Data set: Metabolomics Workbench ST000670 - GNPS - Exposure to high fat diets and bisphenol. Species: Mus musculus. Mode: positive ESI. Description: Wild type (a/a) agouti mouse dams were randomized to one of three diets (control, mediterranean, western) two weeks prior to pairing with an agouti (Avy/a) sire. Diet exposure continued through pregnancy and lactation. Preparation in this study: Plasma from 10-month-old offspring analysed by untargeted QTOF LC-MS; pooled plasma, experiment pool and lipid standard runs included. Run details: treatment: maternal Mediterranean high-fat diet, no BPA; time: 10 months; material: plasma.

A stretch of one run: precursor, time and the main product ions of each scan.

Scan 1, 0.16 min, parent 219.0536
high | 98.9694; 195.0051; 195.0417; 116.9785; 134.9875
mid | 177.0309; 176.9964; 152.9972
low | 159.0043; 71.9482; 56.9621; 158.9846; 159.0242; 54.9858

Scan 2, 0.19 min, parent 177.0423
high | 98.9708; 134.9881; 149.0138; 119.0821; 56.9630
mid | 116.9771; 118.0757; 71.9480; 159.0053; 159.0808
low | 134.0914; 58.0652; 153.9685; 152.9964; 136.0654; 121.0243; 116.9856; 148.1037

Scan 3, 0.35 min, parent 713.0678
high | 338.0300; 340.0269
mid | 446.0268; 336.0327; 444.0293; 499.0263; 448.0226; 285.0292; 342.0232; 501.0233; 393.0264
low | 179.0290; 391.0294; 177.0319; 287.0262; 497.0292; 283.0324; 660.0226; 552.0267; 553.0256; 395.0229

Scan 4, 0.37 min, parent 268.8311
high | 186.9944; 104.9919; 112.8951
low | 268.8321

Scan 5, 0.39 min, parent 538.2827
high | 292.8748; 276.9011; 136.9391
mid | 456.8824; 440.9078; 112.8947; 300.9447; 218.9424; 316.9200; 462.2634; 533.3446
low | 234.9152; 193.9975; 284.9707; 480.2729; 374.8773; 332.8962; 382.9481; 498.2795; 294.8760; 358.9004; 516.2964; 398.9254; 520.2619; 480.9258; 260.9267; 337.2532; 310.8449; 268.8297; 308.8489; 358.0028; 414.8995; 502.2602; 506.9333; 286.9706; 210.8708

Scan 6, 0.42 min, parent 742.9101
high | 742.9102; 562.9291; 316.9186; 300.9459
mid | 694.8502; 480.9306; 596.8760; 218.9422; 136.9394; 464.9505; 578.8988; 514.8677; 318.9162; 498.8972; 398.9255; 416.8977; 234.9156; 414.8961; 284.9713; 236.9153; 644.9274; 496.8960; 332.8899; 382.9507
low | 610.8484; 695.3518; 292.8779; 556.8603; 334.8967; 654.8231; 660.9042; 220.9421; 612.8454; 546.7908; 654.8790; 644.7711

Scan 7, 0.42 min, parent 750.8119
high | 742.9015; 562.9303; 316.9202; 300.9456; 292.8737
mid | 480.9277; 218.9427; 578.9000; 750.8121; 644.9312; 652.8335; 546.9499; 398.9241; 464.9533; 234.9173; 382.9529; 472.8528; 596.8720; 498.9003; 742.9301; 570.8293; 594.8818; 136.9407; 284.9716; 554.8572; 496.8953; 578.9257; 318.9177; 332.8949; 416.8975; 414.8990; 488.8309; 694.8374
low | 612.8558; 514.8749; 308.8461

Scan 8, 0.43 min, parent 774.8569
high | 316.9192; 774.8549; 496.9010; 594.8766
mid | 742.9073; 676.8763; 578.9017; 292.8752; 750.8105; 300.9455; 332.8972; 234.9164; 414.8984; 480.9291; 570.8317; 562.9293; 398.9241; 218.9433; 136.9395; 472.8539; 743.4145; 464.9519; 652.8287; 512.8697
low | 610.8441; 750.9906; 692.8320; 570.9622; 382.9416; 554.8566; 554.8833; 546.9473; 596.8964; 276.8976; 488.8429; 610.8607

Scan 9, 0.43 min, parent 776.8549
high | 316.9207; 774.8557; 594.8739; 496.9012; 776.8473; 578.9011; 596.8801; 480.9253; 218.9417
mid | 398.9271; 300.9467; 234.9152; 332.8928; 750.8136; 514.8687; 676.8840; 414.8979; 472.8631; 742.9166; 580.8967; 136.9372; 318.9174; 676.8616
low | 618.8292; 512.8709; 652.8454; 775.0795; 236.9165; 678.8708; 416.8948; 498.8958; 612.8404; 774.9377; 292.8769; 294.8777; 715.2306

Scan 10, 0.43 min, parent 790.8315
high | 316.9182; 594.8749; 496.9044; 776.8464; 790.8303; 610.8492
mid | 414.8953; 332.8904; 578.8987; 676.8818; 596.8781; 512.8682; 218.9418; 234.9165; 136.9391; 318.9177; 480.9224; 774.8774; 398.9181; 562.9420; 580.8988; 692.8478; 482.9307; 300.9463; 774.8496; 334.8954; 498.8993
low | 562.9741; 750.8166; 774.8216; 610.8741; 678.8662; 340.8870; 400.9255; 554.8527; 777.2401

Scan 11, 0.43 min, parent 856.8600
high | 316.9206; 856.8625; 594.8801
mid | 496.8969; 480.9307; 498.9031; 790.8242; 512.8729; 332.8917; 234.9163; 610.8575; 578.8994; 716.8168; 414.8961; 758.8821; 300.9462; 136.9380; 218.9435; 398.9205; 776.8575; 448.2548; 692.8600; 562.9260
low | 660.8942; 774.7632; 447.0058; 774.8346; 790.8766; 758.9261; 692.8420; 791.4301; 776.8304; 554.8427; 676.8984; 796.7276; 730.8471

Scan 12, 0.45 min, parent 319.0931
high | 319.0934
mid | 295.0135; 138.9382
low | 136.9392; 220.9397; 295.1341; 94.9309; 236.9132; 285.1234; 202.9698; 218.9414; 284.9724; 274.9094; 176.8755; 295.1805; 295.2086; 160.8977; 294.9312; 295.0957

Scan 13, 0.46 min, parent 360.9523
high | 319.0942; 337.1057
mid | 360.9572; 337.1488; 180.9648; 295.0131; 278.9561; 136.9400
low | 94.9296; 278.9007; 274.9072; 176.8723; 319.1801; 337.0676; 279.0421; 274.9385; 319.1385; 319.2444; 279.0975

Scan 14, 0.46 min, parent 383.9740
high | 383.9753
mid | 337.1031; 319.0924; 361.1155
low | 274.9110; 360.9600; 136.9400; 367.2768; 361.1513; 337.1373; 361.1682; 278.9544; 361.2467; 262.9926; 295.0149; 157.1188; 302.0876; 59.0503; 361.1944; 202.9673; 295.0338; 286.6865; 135.1138; 203.9749; 164.0797; 57.0368; 144.9248; 319.0566; 301.9429; 295.1272; 265.9472; 220.9319; 59.0598

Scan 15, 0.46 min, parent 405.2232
high | 405.2236; 383.9749
mid | 388.1853; 337.1076
low | 121.0657; 367.2650; 105.0721; 384.3295; 383.3380; 361.1523; 268.1294; 360.9535; 122.0671; 384.3520; 278.9555; 346.0177; 106.0702; 323.1287; 384.2912; 274.9116; 384.1422; 319.0891; 267.1154; 129.0462; 202.9723; 337.9769; 323.0598; 282.1083; 239.9948

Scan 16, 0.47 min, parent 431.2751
high | 431.2759
low | 405.2204; 316.9203; 383.9751; 405.1745; 388.1859; 136.9392; 234.9171; 218.9436; 415.2253; 415.1457; 355.1684; 405.1405; 414.9005; 371.0042; 415.2718; 415.0380; 332.1153; 415.1649; 415.1917; 415.3032; 332.8913; 136.9563; 176.8743; 133.0633; 415.1185; 405.1064; 361.1635; 360.9543; 333.0547; 318.9381; 287.1491; 119.0823; 248.2418

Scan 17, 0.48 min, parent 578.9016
high | 469.2295
mid | 431.2779; 529.2423
low | 529.2109; 316.9190; 136.9383; 529.1746; 405.2332; 480.9081; 481.2652; 529.1179; 484.9008; 481.1630; 431.2021; 218.9432; 382.8708; 578.8934; 315.0808; 543.1633

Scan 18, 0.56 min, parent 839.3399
high | 453.1671
mid | 425.1364
low | 839.3360; 521.3049; 502.3154

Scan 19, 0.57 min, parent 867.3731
high | 453.1665
mid | 867.3694; 454.5565
low | 454.7226; 454.0583; 454.8811; 454.3812; 454.2445; 454.4110; 455.0583

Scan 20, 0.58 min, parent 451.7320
high | 355.2625; 408.3062
mid | 373.2709; 337.2542; 391.2843
low | 309.2532; 199.1415; 213.1598; 417.2998; 337.2698; 409.1672; 133.1001; 310.2302; 373.2870; 157.0965; 319.2355; 159.1128; 435.1807; 408.1900; 145.1002; 171.1332; 161.1320

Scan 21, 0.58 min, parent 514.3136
high | 456.1707; 514.3146
mid | 479.1627; 100.1123
low | 119.0839; 415.2112; 454.2459; 479.2715

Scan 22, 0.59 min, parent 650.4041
high | 453.1659
mid | 650.4030; 219.1732
low | 437.1909; 415.2124; 535.1653

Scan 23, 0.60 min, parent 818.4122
high | 415.2114; 432.2372
mid | 453.1639; 387.1783; 818.4069; 650.4037; 119.0853
low | 219.1729; 404.2054; 437.1946; 281.1369; 135.0784

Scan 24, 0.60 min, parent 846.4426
high | 415.2100
mid | 432.2364; 846.4393
low | 119.0853; 281.1379; 135.0801

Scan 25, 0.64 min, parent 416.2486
high | 119.0860; 120.0891
low | 135.0806; 136.0831

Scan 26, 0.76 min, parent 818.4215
high | 387.1933; 415.2113
mid | 432.2382; 818.4225; 404.2196
low | 331.1306; 119.0849; 425.1484; 281.1373

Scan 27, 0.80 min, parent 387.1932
high | 387.1920; 331.1300; 370.1853
mid | 314.1229; 175.0142
low | 313.1190; 275.0670; 231.0773

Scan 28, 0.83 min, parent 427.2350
high | 427.2385; 59.0628
low | 410.2863; 133.0939

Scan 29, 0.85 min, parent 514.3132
high | 514.3173; 453.1683; 467.1829
mid | 100.1125; 415.2121
low | 119.0846; 371.2297; 454.1617; 497.3663; 472.1738; 133.0842; 380.1127; 394.0893; 177.1135; 135.0801

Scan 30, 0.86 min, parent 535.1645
high | 453.1682; 415.2127
mid | 501.2853; 518.3128; 535.1697; 514.3153; 475.1516
low | 437.1938; 514.3947; 514.1827; 467.1863

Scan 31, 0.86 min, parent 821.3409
high | 453.1678
mid | 437.1941; 407.1828
low | 407.1362; 535.3246

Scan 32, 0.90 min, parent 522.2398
high | 449.1483
mid | 393.0854
low | 522.2375; 337.0237; 260.9919; 442.2578

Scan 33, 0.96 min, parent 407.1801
high | 407.1827
mid | 163.0754
low | 343.1356; 343.1230; 343.2407; 371.2487; 343.1787; 298.2294; 343.2201; 234.0654; 365.1849; 361.1827; 133.0630; 293.0243

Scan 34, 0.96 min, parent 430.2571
high | 133.0643; 251.1284; 430.2593
mid | 423.1566; 407.1819
low | 88.1128; 385.2021; 413.1960; 406.1667; 279.1219; 350.0985

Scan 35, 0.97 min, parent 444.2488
high | 444.2548
mid | 399.1952; 251.1291; 430.2594; 343.1300; 119.0848; 133.0651
low | 427.2098; 423.1550; 287.0703; 413.1962; 385.2004; 279.1230; 59.0631; 175.0588; 102.1270; 227.0463; 283.1085; 293.1374; 430.1474; 430.3149; 135.0806; 267.1632

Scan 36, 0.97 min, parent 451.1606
high | 444.2563
mid | 343.1303; 451.1598; 399.1977; 434.1777
low | 395.1013; 427.2082; 331.1339; 430.2594; 119.0848; 287.0677; 406.1664; 444.1184; 175.0167; 391.1705

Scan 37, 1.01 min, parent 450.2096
high | 433.1775; 450.2151; 119.0854
mid | 349.0976; 405.1602
low | 397.3075; 135.0799; 394.0895; 295.2246; 293.0346; 313.2386; 338.0289

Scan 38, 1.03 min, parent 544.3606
high | 544.3606
mid | 492.3072; 88.1125
low | 184.0722; 484.1197; 492.2575; 527.1866; 502.1280; 475.2957; 474.2943; 119.0870; 469.0933; 419.2388; 499.2563; 457.2891; 509.2997; 363.1668; 488.1058; 526.3163; 186.0783; 470.1206; 440.1146

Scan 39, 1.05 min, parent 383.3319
high | 372.3108; 383.3303
low | 365.1342; 313.2402; 372.0916; 372.2114; 187.1138; 343.1572; 366.2707; 233.1125

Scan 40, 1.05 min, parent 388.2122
high | 383.3307; 372.3117; 315.1338
mid | 371.1972; 388.2128; 175.0151
low | 371.3188; 365.1524; 185.1319; 203.1396; 372.2086; 119.0834; 159.1185; 259.0790; 163.0741; 371.2288; 221.1527; 157.0969; 151.0720; 353.2805; 365.1284; 313.2382; 147.1153
